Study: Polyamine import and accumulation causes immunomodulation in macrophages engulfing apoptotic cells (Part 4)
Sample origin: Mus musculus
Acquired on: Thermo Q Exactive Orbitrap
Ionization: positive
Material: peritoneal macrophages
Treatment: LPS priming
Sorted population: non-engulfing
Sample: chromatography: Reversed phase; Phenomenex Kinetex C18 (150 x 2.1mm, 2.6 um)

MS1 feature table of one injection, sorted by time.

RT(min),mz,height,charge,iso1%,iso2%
1.71,256.175,7.3e5,-,-,-
1.71,117.960,5.8e5,-,-,-
1.71,123.092,2.9e5,-,-,-
1.71,261.130,2.5e5,-,-,-
1.71,184.122,2.1e5,-,-,-
1.71,94.066,1.3e5,-,-,-
1.71,130.065,1.2e5,-,-,-
1.71,125.972,7.1e4,-,-,-
1.71,125.108,7.1e4,-,-,-
1.71,232.154,6.9e4,-,-,-
1.72,144.138,9.4e5,-,-,-
1.72,205.097,9.3e5,-,-,-
1.72,283.174,8.1e5,-,-,-
1.72,328.232,6.7e5,-,-,-
1.72,188.070,4.6e5,-,-,-
1.72,150.128,3.5e5,-,-,-
1.72,126.972,2.6e5,-,-,-
1.72,136.112,2.1e5,-,-,-
1.72,175.012,1.7e5,-,-,-
1.72,176.952,1.7e5,-,-,-
1.72,222.148,1.4e5,-,-,-
1.72,227.982,1.5e5,-,-,-
1.72,142.991,1.2e5,-,-,-
1.72,136.087,8.8e4,-,-,-
1.72,74.099,7.6e4,-,-,-
1.72,95.061,7.1e4,-,-,-
1.72,182.961,6.3e4,-,-,-
1.72,162.983,5.3e4,-,-,-
1.73,388.253,1.4e6,-,-,-
1.73,135.102,1.0e6,-,-,-
1.73,158.096,1.0e6,-,-,-
1.73,778.409,8.8e5,-,-,-
1.73,648.175,4.7e5,-,-,-
1.73,112.520,4.5e5,-,-,-
1.73,556.152,3.5e5,-,-,-
1.73,140.996,3.2e5,-,-,-
1.73,972.510,2.6e5,-,-,-
1.73,115.076,2.5e5,-,-,-
1.73,180.159,2.4e5,-,-,-
1.73,157.083,2.2e5,-,-,-
